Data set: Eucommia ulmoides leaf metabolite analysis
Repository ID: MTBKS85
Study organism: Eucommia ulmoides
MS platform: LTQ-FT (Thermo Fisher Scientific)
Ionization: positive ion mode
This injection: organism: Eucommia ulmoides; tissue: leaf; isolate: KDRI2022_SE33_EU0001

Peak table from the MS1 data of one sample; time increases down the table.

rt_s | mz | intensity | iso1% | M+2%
1446 | 788.253 | 1.7e4 | 41 | -
1446 | 352.587 | 1.7e4 | - | -
1448 | 235.060 | 6.4e4 | - | -
1448 | 352.603 | 5.0e4 | 44 | -
1448 | 1205.320 | 4.4e4 | 62 | -
1448 | 207.563 | 3.2e4 | - | -
1448 | 414.621 | 3.2e4 | - | -
1448 | 433.154 | 2.9e4 | - | -
1448 | 291.076 | 2.6e4 | - | -
1448 | 207.561 | 2.5e4 | 29 | -
1448 | 587.220 | 2.4e4 | - | -
1448 | 432.137 | 2.1e4 | 16 | -
1448 | 846.219 | 1.6e4 | 51 | -
1448 | 207.564 | 1.5e4 | - | -
1448 | 414.627 | 1.4e4 | - | -
1448 | 397.113 | 1.4e4 | - | -
1450 | 851.206 | 2.3e4 | 29 | -
1450 | 769.205 | 2.0e4 | 40 | -
1450 | 539.622 | 1.4e4 | - | -
1451 | 437.106 | 5.6e4 | - | -
1451 | 830.228 | 5.0e4 | 16 | -
1451 | 253.066 | 3.5e4 | - | -
1451 | 253.069 | 2.7e4 | - | -
1451 | 322.591 | 2.6e4 | 37 | -
1451 | 708.212 | 2.0e4 | - | -
1451 | 792.163 | 1.7e4 | - | -
1451 | 995.252 | 1.6e4 | - | -
1451 | 846.250 | 1.6e4 | - | -
1451 | 432.145 | 1.5e4 | - | -
1451 | 384.609 | 1.3e4 | - | -
1453 | 538.192 | 2.6e4 | - | -
1459 | 538.192 | 8.0e4 | 13 | -
1459 | 731.167 | 7.4e4 | 35 | 10
1459 | 372.120 | 7.4e4 | - | -
1459 | 787.250 | 6.9e4 | - | -
1459 | 356.578 | 6.0e4 | - | -
1459 | 1145.297 | 5.9e4 | 46 | 23
1459 | 786.205 | 5.8e4 | - | -
1459 | 372.126 | 5.2e4 | - | -
1459 | 376.029 | 5.0e4 | - | -
1459 | 380.032 | 5.0e4 | 19 | -
1459 | 786.232 | 4.9e4 | - | -
1459 | 1089.234 | 4.4e4 | 39 | -
1459 | 309.998 | 4.2e4 | - | -
1459 | 758.183 | 4.0e4 | 51 | -
1459 | 377.081 | 3.9e4 | - | -
1459 | 1085.277 | 3.9e4 | 65 | -
1459 | 1067.253 | 3.8e4 | 41 | -
1459 | 935.231 | 3.2e4 | 60 | -
1459 | 726.190 | 3.0e4 | 27 | -
1459 | 376.035 | 2.4e4 | - | -
1459 | 965.241 | 2.4e4 | 80 | -
1459 | 1142.791 | 2.4e4 | - | -
1459 | 365.581 | 2.2e4 | - | -
1459 | 1172.800 | 2.0e4 | - | -
1459 | 1084.279 | 2.0e4 | - | -
1459 | 356.583 | 1.7e4 | - | -
1459 | 365.590 | 1.7e4 | - | -
1459 | 1023.399 | 1.6e4 | 43 | -
1459 | 788.696 | 1.6e4 | - | -
1459 | 393.112 | 1.5e4 | - | -
1459 | 380.022 | 1.4e4 | - | -
1459 | 359.768 | 1.4e4 | - | -
1459 | 725.217 | 1.4e4 | - | -
1461 | 377.075 | 6.6e4 | - | -
1461 | 725.230 | 6.5e4 | - | -
1461 | 581.134 | 5.3e4 | 36 | -
1461 | 235.177 | 4.9e4 | - | -
1461 | 356.569 | 3.9e4 | - | -
1461 | 378.025 | 3.3e4 | - | -
1461 | 647.159 | 3.0e4 | - | -
1461 | 735.139 | 2.9e4 | - | -
1461 | 551.124 | 2.8e4 | 50 | -
1461 | 1137.329 | 2.8e4 | 67 | -
1461 | 611.145 | 2.4e4 | 65 | -
1461 | 726.212 | 2.3e4 | 27 | -
1461 | 236.184 | 1.5e4 | - | -
1462 | 591.183 | 4.0e4 | - | -
1462 | 743.203 | 1.7e4 | - | -
1462 | 728.173 | 1.7e4 | - | -
1462 | 963.378 | 1.6e4 | 47 | -
1464 | 743.241 | 6.1e4 | 32 | -
1464 | 867.165 | 4.9e4 | 51 | -
1464 | 761.212 | 3.5e4 | 25 | -
1464 | 778.237 | 3.3e4 | - | -
1464 | 581.187 | 1.7e4 | - | -
1465 | 867.197 | 4.8e4 | 47 | 16
1465 | 778.264 | 4.4e4 | 39 | -
1465 | 761.237 | 2.5e4 | - | -
1465 | 783.192 | 2.4e4 | - | -
1467 | 783.218 | 2.0e4 | 79 | -
1469 | 271.188 | 1.9e4 | - | -
1471 | 779.239 | 3.5e4 | 46 | -
1471 | 774.283 | 1.6e4 | - | -
1471 | 349.090 | 1.5e4 | - | -
1473 | 487.193 | 1.9e4 | - | -
1473 | 810.902 | 1.6e4 | - | -
1474 | 420.175 | 3.6e4 | 15 | -
1474 | 822.341 | 2.8e4 | - | -
1474 | 827.297 | 2.8e4 | - | -
1474 | 757.220 | 2.6e4 | - | -
1474 | 425.130 | 2.5e4 | - | -
1474 | 420.193 | 2.2e4 | - | -
1474 | 695.217 | 1.8e4 | - | -
1474 | 746.289 | 1.3e4 | - | -
1476 | 595.145 | 4.7e4 | 44 | -
1476 | 1124.684 | 3.7e4 | 34 | -
1476 | 377.042 | 3.3e4 | 15 | 84
1476 | 425.137 | 1.7e4 | - | -
1476 | 690.261 | 1.5e4 | - | -
1476 | 757.246 | 1.5e4 | - | -
1478 | 958.394 | 4.7e4 | 48 | -
1478 | 739.236 | 3.3e4 | 36 | -
1478 | 963.349 | 3.2e4 | 55 | -
1478 | 1155.278 | 3.0e4 | 81 | -
1478 | 748.304 | 2.5e4 | 32 | -
1478 | 753.259 | 2.1e4 | - | -
1478 | 376.043 | 1.4e4 | - | -
1480 | 235.177 | 5.2e4 | - | -
1480 | 931.200 | 5.0e4 | 43 | -
1480 | 915.292 | 2.8e4 | 41 | -
1480 | 309.597 | 2.2e4 | - | -
1480 | 551.213 | 1.7e4 | - | -
1480 | 280.592 | 1.7e4 | - | -
1481 | 1123.680 | 5.1e4 | - | -
1481 | 558.688 | 3.0e4 | - | -
1481 | 280.597 | 2.6e4 | - | -
1481 | 278.120 | 1.9e4 | 47 | -
1481 | 330.110 | 1.5e4 | - | -
1481 | 610.260 | 1.5e4 | - | -
1481 | 341.135 | 1.4e4 | - | -
1481 | 811.404 | 1.4e4 | - | -
1483 | 341.139 | 8.0e4 | 18 | -
1483 | 831.270 | 2.5e4 | 49 | -
1483 | 557.234 | 2.2e4 | - | -
1483 | 359.140 | 2.0e4 | - | -
1483 | 1147.487 | 1.9e4 | 59 | -
1483 | 623.165 | 1.9e4 | - | -
1483 | 278.114 | 1.8e4 | - | -
1483 | 701.267 | 1.7e4 | - | -
1484 | 915.366 | 6.5e4 | 53 | -
1484 | 561.187 | 6.1e4 | 6 | -
1484 | 611.161 | 2.7e4 | 43 | -
1484 | 1094.367 | 1.8e4 | 57 | -
1484 | 278.121 | 1.7e4 | 54 | -
1484 | 1099.321 | 1.6e4 | 52 | -
1484 | 359.146 | 1.6e4 | - | -
1486 | 1094.416 | 1.8e4 | 95 | -
1487 | 1077.420 | 5.5e4 | 47 | 16
1487 | 360.153 | 1.8e4 | - | -
1489 | 659.253 | 5.5e4 | 22 | -
1489 | 654.297 | 5.5e4 | 30 | -
1489 | 1117.357 | 4.8e4 | 57 | 21
1489 | 811.228 | 4.8e4 | 36 | -
1489 | 806.273 | 4.7e4 | 40 | -
1489 | 1134.382 | 4.2e4 | 62 | 25
1489 | 539.213 | 4.1e4 | - | -
1489 | 558.186 | 3.9e4 | - | -
1489 | 531.150 | 3.0e4 | - | -
1489 | 637.271 | 2.4e4 | - | -
1489 | 789.204 | 2.1e4 | - | -
1489 | 341.130 | 2.1e4 | - | -
1489 | 806.258 | 2.1e4 | - | -
1489 | 713.123 | 2.0e4 | 28 | -
1489 | 1139.339 | 1.8e4 | 65 | -
1489 | 278.115 | 1.8e4 | - | -
1489 | 411.199 | 1.7e4 | - | -
1489 | 898.335 | 1.5e4 | - | -
1489 | 535.145 | 1.4e4 | - | -
1489 | 771.236 | 1.3e4 | - | -
1489 | 903.292 | 1.3e4 | - | -
1491 | 713.144 | 2.1e4 | - | -
1491 | 789.231 | 1.9e4 | 29 | -
1492 | 235.181 | 7.3e4 | - | -
1492 | 519.244 | 1.7e4 | - | -
1492 | 563.156 | 1.7e4 | - | -
1492 | 811.213 | 1.4e4 | 41 | -
1494 | 579.127 | 6.3e4 | 30 | -
1494 | 601.132 | 3.5e4 | - | -
1494 | 377.042 | 3.1e4 | - | -
1494 | 1076.493 | 3.1e4 | 42 | -
1494 | 1081.449 | 2.0e4 | - | -
1494 | 893.263 | 1.7e4 | - | -
1494 | 289.577 | 1.3e4 | - | -
1494 | 311.995 | 1.3e4 | - | -
1496 | 300.620 | 2.5e4 | - | -
1496 | 271.615 | 1.7e4 | - | -
1499 | 540.233 | 6.4e4 | 60 | -
1499 | 269.143 | 4.1e4 | - | -
1499 | 569.178 | 3.0e4 | - | -
1499 | 209.154 | 1.8e4 | - | -
1499 | 1041.513 | 1.6e4 | - | -
1501 | 1116.430 | 8.0e4 | 69 | 21
1501 | 503.249 | 7.2e4 | 34 | -
1501 | 269.138 | 5.9e4 | - | -
1501 | 269.142 | 4.8e4 | - | -
1501 | 300.620 | 3.9e4 | 38 | -
1501 | 1058.465 | 3.3e4 | 50 | -
1501 | 269.146 | 2.9e4 | - | -
1501 | 521.241 | 2.7e4 | 22 | -
